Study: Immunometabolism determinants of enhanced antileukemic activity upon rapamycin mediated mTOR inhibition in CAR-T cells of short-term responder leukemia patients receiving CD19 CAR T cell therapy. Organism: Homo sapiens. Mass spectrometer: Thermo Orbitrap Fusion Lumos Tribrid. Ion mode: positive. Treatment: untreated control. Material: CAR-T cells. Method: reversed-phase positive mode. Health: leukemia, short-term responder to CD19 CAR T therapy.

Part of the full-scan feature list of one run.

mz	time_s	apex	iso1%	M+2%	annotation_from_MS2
122.0964	535	7.9e6	9	-	C8H12N+
139.9822	539	4.5e6	-	-
158.9613	544	5.2e6	-	-
358.0748	548	8.1e6	-	-
135.0747	548	4.8e6	1	-
359.0824	548	4.0e6	-	-
343.1101	548	3.8e6	-	-
117.0642	548	3.7e6	-	-
175.0673	548	3.6e6	-	-
106.0765	548	3.5e6	-	-
349.1273	548	3.4e6	-	-
367.0903	548	3.1e6	8	9
248.0312	548	2.8e6	-	-
153.0853	548	2.8e6	-	-
188.0707	548	2.5e6	12	-
327.1327	548	2.1e6	13	8
205.0971	548	1.9e6	12	-	C11H13N2O2+
349.0799	548	1.8e6	9	7
197.0492	548	2.3e6	-	-
195.1227	555	2.1e6	9	-
113.9637	560	1.9e6	-	-
158.9613	561	5.3e6	-	-
122.0964	563	4.2e6	10	-	C8H12N+
139.9822	566	3.1e6	-	-
208.1161	569	2.0e6	-	-
144.9822	570	2.2e6	-	-
113.9637	571	1.8e6	-	-
139.9822	572	3.0e6	-	-
239.1490	573	2.1e6	11	-	C10H23O6+
139.9822	576	2.8e6	-	-
144.9822	580	2.3e6	-	-
158.9613	580	4.9e6	-	-
122.0964	580	4.0e6	-	-	C8H12N+
114.0913	580	3.2e6	7	-	C6H12NO+
139.9822	580	2.4e6	-	-
158.9613	584	5.0e6	-	-
139.9822	584	2.5e6	-	-
122.0964	589	4.3e6	-	-	C8H12N+
130.1590	589	2.4e6	8	-
139.9822	597	2.0e6	-	-
158.9613	597	4.9e6	-	-
344.2277	598	2.4e6	15	2	C14H30O8 [M+NH4]+
158.9613	603	4.8e6	-	-
158.9613	607	5.0e6	-	-
388.2540	607	2.9e6	19	3	C16H34O9 [M+NH4]+
138.0913	611	3.0e6	-	-	C8H12NO+
432.2802	615	2.5e6	23	5
158.9613	616	4.9e6	-	-
476.3063	622	2.2e6	24	5
158.9613	623	4.6e6	-	-
520.3326	628	2.4e6	25	4	C22H50NO12+
158.9613	631	4.4e6	-	-
158.9613	633	4.5e6	-	-
564.3588	634	1.9e6	25	7	C24H54NO13+
158.9613	641	4.4e6	-	-
122.0964	646	5.3e6	-	-	C8H12N+
158.9614	652	4.3e6	-	-
200.1434	652	7.6e6	14	-
122.0964	659	5.8e6	-	-	C8H12N+
122.0964	662	6.0e6	-	-	C8H12N+
158.9613	662	4.2e6	-	-
122.0964	669	6.5e6	-	-	C8H12N+
202.2165	672	4.0e6	13	-
158.9613	676	4.2e6	-	-
144.9822	677	5.4e6	-	-
122.0964	688	7.1e6	-	-	C8H12N+
246.2428	704	2.7e6	15	-	C14H32NO2+
269.1568	704	2.2e6	-	-	C15H25O2S+
212.1645	709	4.5e6	13	-
230.1752	709	2.5e6	13	-	C12H24NO3+
200.1645	712	2.3e6	13	-
195.1380	730	2.8e6	16	-	C12H19O2+
226.1803	733	1.1e7	14	-
244.1908	733	7.7e6	14	-	C13H26NO3+
266.1727	733	3.3e6	13	-	C13H25NNaO3+
139.0753	733	2.2e6	9	-	C8H11O2+
122.0964	738	1.0e7	-	-	C8H12N+
274.2741	740	1.1e7	18	-	C16H36NO2+
214.1801	740	6.7e6	13	-
122.0964	741	1.1e7	-	-	C8H12N+
290.2692	744	2.8e6	13	-	C16H36NO3+
385.1833	752	2.2e6	21	-
228.1960	766	1.4e7	13	-	C13H26NO2+
250.1778	766	3.0e6	19	-
279.0934	767	4.2e7	19	3
255.1775	767	9.1e6	13	12
309.2048	767	2.6e6	18	-
269.2112	768	5.5e6	18	-
122.0964	769	1.3e7	-	-	C8H12N+
240.1960	772	4.3e6	-	-	C14H26NO2+
158.1540	774	2.3e7	10	-	C9H20NO+
223.0638	774	5.6e6	-	-
255.1591	774	2.3e6	15	-
122.0964	774	1.4e7	-	-	C8H12N+
257.1932	774	4.4e6	-	-
172.1696	782	5.6e6	10	-
387.1801	782	6.6e6	25	-
404.2067	782	2.6e6	25	-	C22H30NO6+
267.1955	783	4.5e6	-	-	C16H27O3+
111.0202	784	3.3e6	-	-
307.1886	784	2.2e6	-	-
412.3209	784	1.0e7	28	4
122.0964	786	1.5e7	-	-	C8H12N+
209.1536	790	3.4e6	16	-	C13H21O2+
376.2593	793	6.4e7	22	3
393.2860	793	2.0e7	21	3
122.0964	793	1.6e7	-	-	C8H12N+
421.3174	794	4.1e6	30	-
398.2411	794	3.3e6	23	-
415.2116	794	3.3e6	34	-
311.1854	795	5.5e6	23	-	C17H27O5+
255.1955	795	2.2e6	15	-
254.2115	795	2.7e6	20	-	C15H28NO2+
237.1851	795	2.4e6	23	-	C15H25O2+
327.0082	796	2.3e6	13	94
122.0964	797	1.8e7	-	-	C8H12N+
332.3311	806	1.9e6	-	-
387.1930	807	3.7e7	20	3
437.1933	807	8.8e6	26	4
409.1751	807	3.7e6	24	-
331.1305	807	2.6e6	19	-
297.2426	807	2.4e6	20	-	C18H33O3+
404.2197	807	2.0e6	31	-
415.2114	808	4.7e7	29	4
432.2379	808	1.5e7	25	5
460.2692	808	4.7e6	34	-	C26H38NO6+
119.0855	808	3.3e6	-	-
281.1381	808	1.9e6	-	-	C15H21O5+
122.0964	814	2.1e7	-	-	C8H12N+
227.2008	817	3.0e6	19	-	C14H27O2+
611.1568	819	3.3e6	24	-
628.1834	819	2.4e6	23	-
415.2117	821	8.1e6	-	-
437.1935	821	2.1e6	24	-
295.2270	822	3.2e6	22	-	C18H31O3+
354.2849	829	6.6e7	19	3
359.2403	829	2.9e6	15	-
139.9879	830	2.8e6	-	-
200.2009	833	1.8e7	12	-	C12H26NO+
310.2590	833	3.3e6	16	-	C15H36NO5+
124.0869	833	3.3e6	-	-
223.0639	833	2.8e6	-	-
297.0827	833	2.4e6	15	-
477.1800	834	5.6e6	22	-
139.9879	834	3.1e6	-	-
219.1957	836	6.8e6	12	-
236.2223	836	2.4e6	-	-
241.1983	837	6.6e6	-	-
526.2926	840	6.7e6	29	-	C27H45NO7P+
502.2929	844	1.3e7	28	5
361.2737	844	2.7e6	28	-
297.2427	846	4.0e6	22	-	C18H33O3+
279.2319	846	2.0e6	21	-
200.2009	849	2.3e6	-	-	C12H26NO+
528.3084	852	5.3e6	27	-	C27H47NO7P+
271.2268	852	2.2e6	20	-	C16H31O3+
235.1694	853	3.1e6	17	-
139.9879	854	3.5e6	-	-
158.9613	858	3.3e6	-	-
186.9563	858	1.9e6	-	-
530.2879	862	2.8e6	25	-	C26H45NO8P+
139.9879	862	3.6e6	-	-
368.4249	865	2.1e6	28	-
399.2506	867	8.9e6	21	-	C18H40O7P+
123.0997	867	3.4e6	-	-
139.9878	869	4.0e6	-	-
269.2477	870	4.0e6	19	-	C17H33O2+
372.3472	872	2.5e6	21	-	C22H46NO3+
149.0233	872	1.9e6	-	-
279.1590	873	2.1e6	16	-	C16H23O4+
113.9636	874	2.2e6	-	-
389.1119	875	2.1e6	-	-
297.0827	875	2.5e6	-	-
223.0639	875	2.4e6	-	-
703.5747	876	4.6e6	-	-
139.9878	876	4.4e6	-	-
786.6002	877	3.4e6	-	-	PC 36:2, C44H84NO8P [M+H]+
123.0997	878	4.5e6	-	-
530.3242	878	3.4e6	29	-	LPE 22:4, C27H48NO7P [M+H]+
123.0997	881	4.4e6	-	-
337.2738	881	2.1e6	30	-
268.0825	882	1.4e7	13	9
112.0179	882	3.8e6	-	-
704.5781	885	2.1e6	-	-
299.2584	886	1.9e6	-	-
122.0965	886	4.7e7	10	-	C8H12N+
139.9878	890	4.8e6	-	-
321.2790	890	2.1e6	21	-
339.2894	891	5.8e6	22	-	C21H39O3+
338.3419	892	1.1e7	26	-	C22H44NO+
111.0202	894	9.5e6	-	-
228.2324	894	8.1e6	14	-	C14H30NO+
139.9879	896	4.5e6	-	-
688.5205	897	2.0e6	40	-
644.4945	898	2.8e6	39	-
123.0997	899	5.9e6	-	-
600.4683	899	4.2e6	33	-
812.6156	899	1.9e6	-	-	C46H87NO8P+
556.4418	900	5.0e6	37	-
512.4155	901	5.9e6	34	-	C26H58NO8+
